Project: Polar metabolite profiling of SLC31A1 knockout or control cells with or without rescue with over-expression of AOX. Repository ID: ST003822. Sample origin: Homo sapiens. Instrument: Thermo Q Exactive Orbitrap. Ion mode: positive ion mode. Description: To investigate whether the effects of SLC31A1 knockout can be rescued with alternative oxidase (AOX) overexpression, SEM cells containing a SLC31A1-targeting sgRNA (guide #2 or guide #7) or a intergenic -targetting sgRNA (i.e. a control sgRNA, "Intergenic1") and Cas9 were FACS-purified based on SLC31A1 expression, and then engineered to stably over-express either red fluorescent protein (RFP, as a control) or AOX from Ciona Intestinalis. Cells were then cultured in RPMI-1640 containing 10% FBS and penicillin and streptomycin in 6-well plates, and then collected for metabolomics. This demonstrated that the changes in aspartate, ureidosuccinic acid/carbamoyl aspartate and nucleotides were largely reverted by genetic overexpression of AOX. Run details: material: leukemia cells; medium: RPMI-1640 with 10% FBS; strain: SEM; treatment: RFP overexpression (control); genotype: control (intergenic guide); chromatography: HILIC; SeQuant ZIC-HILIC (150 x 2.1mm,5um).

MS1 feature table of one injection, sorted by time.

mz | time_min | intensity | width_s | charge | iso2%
208.154 | 2.78 | 1.5e5 | 37 | - | -
339.081 | 2.78 | 1.0e5 | 32 | - | -
166.086 | 2.78 | 6.2e4 | 24 | - | -
154.044 | 2.78 | 5.3e4 | 39 | - | -
751.537 | 2.78 | 4.7e4 | 27 | - | -
132.102 | 2.78 | 4.7e4 | 27 | - | -
779.570 | 2.78 | 4.2e4 | 23 | - | -
75.055 | 2.78 | 4.1e4 | 18 | - | -
371.314 | 2.78 | 3.9e4 | 11 | - | -
273.060 | 2.81 | 1.5e5 | 18 | - | -
197.092 | 2.81 | 9.8e4 | 49 | - | -
160.097 | 2.81 | 6.2e4 | 60 | - | -
90.055 | 2.81 | 5.1e4 | 40 | - | -
162.103 | 2.81 | 4.0e4 | 12 | - | -
200.055 | 2.83 | 2.7e5 | 27 | - | -
251.102 | 2.83 | 2.0e5 | 33 | - | -
188.128 | 2.83 | 9.9e4 | 31 | - | -
229.154 | 2.83 | 9.0e4 | 48 | - | -
268.129 | 2.83 | 7.6e4 | 46 | - | -
299.086 | 2.83 | 6.6e4 | 32 | - | -
524.097 | 2.83 | 6.6e4 | 38 | - | -
141.055 | 2.83 | 5.4e4 | 11 | - | -
193.134 | 2.83 | 5.4e4 | 91 | - | -
627.530 | 2.83 | 5.3e4 | 23 | - | -
731.538 | 2.83 | 4.5e4 | 23 | - | -
369.091 | 2.83 | 4.5e4 | 11 | - | -
793.551 | 2.83 | 4.4e4 | 24 | - | -
304.299 | 2.86 | 3.3e5 | 36 | 1 | -
190.107 | 2.86 | 1.5e5 | 102 | - | -
298.096 | 2.86 | 1.2e5 | 30 | - | -
278.074 | 2.86 | 7.5e4 | 14 | - | -
419.015 | 2.86 | 6.9e4 | 29 | - | -
349.109 | 2.86 | 5.0e4 | 23 | - | -
281.113 | 2.86 | 4.9e4 | 24 | - | -
308.279 | 2.86 | 4.3e4 | 23 | - | -
184.097 | 2.86 | 4.1e4 | 26 | - | -
142.123 | 2.88 | 7.7e4 | 45 | - | -
215.139 | 2.88 | 6.1e4 | 48 | - | -
295.092 | 2.91 | 5.8e4 | 44 | - | -
116.071 | 2.91 | 4.3e4 | 88 | - | -
104.071 | 2.93 | 3.5e5 | 69 | - | -
498.879 | 2.93 | 2.5e5 | 24 | 1 | 24
141.066 | 2.93 | 1.8e5 | 33 | - | -
297.107 | 2.93 | 1.7e5 | 66 | - | -
243.112 | 2.93 | 1.7e5 | 10 | - | -
184.084 | 2.93 | 6.0e4 | 19 | - | -
204.123 | 2.93 | 5.8e4 | 27 | - | -
248.078 | 2.93 | 4.1e4 | 21 | - | -
313.102 | 2.96 | 3.9e5 | 25 | 1 | -
170.118 | 2.96 | 2.2e5 | 31 | - | -
192.087 | 2.96 | 1.5e5 | 22 | - | -
239.102 | 2.96 | 1.5e5 | 24 | - | -
196.060 | 2.96 | 1.2e5 | 36 | - | -
198.076 | 2.96 | 1.1e5 | 31 | - | -
170.092 | 2.96 | 8.7e4 | 22 | - | -
278.113 | 2.96 | 6.5e4 | 29 | - | -
158.118 | 2.96 | 6.3e4 | 71 | - | -
559.995 | 2.96 | 3.9e4 | 14 | - | -
124.112 | 2.96 | 3.8e4 | 14 | - | -
218.102 | 2.98 | 1.8e5 | 24 | - | -
202.180 | 2.98 | 1.0e5 | 45 | - | -
136.087 | 2.98 | 1.0e5 | 18 | - | -
144.066 | 2.98 | 9.9e4 | 43 | - | -
271.092 | 2.98 | 9.8e4 | 30 | - | -
172.116 | 2.98 | 7.1e4 | 82 | - | -
393.158 | 2.98 | 6.0e4 | 22 | - | -
154.086 | 2.98 | 5.1e4 | 46 | - | -
258.097 | 2.98 | 4.0e4 | 33 | - | -
240.087 | 3.01 | 9.8e4 | 25 | - | -
340.113 | 3.01 | 8.6e4 | 43 | - | -
128.071 | 3.01 | 7.9e4 | 96 | - | -
172.060 | 3.01 | 6.2e4 | 22 | - | -
926.820 | 3.01 | 5.5e4 | 12 | - | -
501.115 | 3.01 | 5.4e4 | 21 | - | -
96.044 | 3.01 | 4.8e4 | 9 | - | -
253.128 | 3.01 | 4.7e4 | 15 | - | -
91.054 | 3.01 | 4.7e4 | 15 | - | -
303.070 | 3.03 | 1.6e5 | 18 | - | -
327.118 | 3.03 | 8.8e4 | 33 | - | -
599.056 | 3.03 | 8.6e4 | 16 | - | -
140.071 | 3.03 | 8.0e4 | 43 | - | -
344.227 | 3.03 | 6.4e4 | 34 | - | -
232.118 | 3.03 | 4.6e4 | 25 | - | -
230.102 | 3.03 | 3.9e4 | 21 | - | -
900.854 | 3.06 | 8.7e4 | 12 | - | -
472.914 | 3.06 | 6.8e4 | 13 | - | -
475.011 | 3.06 | 6.2e4 | 43 | - | -
186.149 | 3.06 | 4.9e4 | 78 | - | -
802.625 | 3.06 | 4.1e4 | 13 | - | -
268.081 | 3.06 | 4.0e4 | 12 | - | -
271.045 | 3.08 | 3.4e5 | 21 | - | -
162.076 | 3.08 | 3.1e5 | 19 | - | -
910.845 | 3.08 | 2.7e5 | 18 | 1 | 41
279.058 | 3.08 | 1.9e5 | 16 | - | -
894.846 | 3.08 | 1.9e5 | 16 | 1 | 46
594.040 | 3.08 | 1.4e5 | 15 | 1 | -
159.076 | 3.08 | 1.1e5 | 36 | - | -
907.886 | 3.08 | 9.2e4 | 19 | - | -
327.034 | 3.08 | 7.3e4 | 21 | - | -
227.103 | 3.08 | 7.0e4 | 62 | - | -
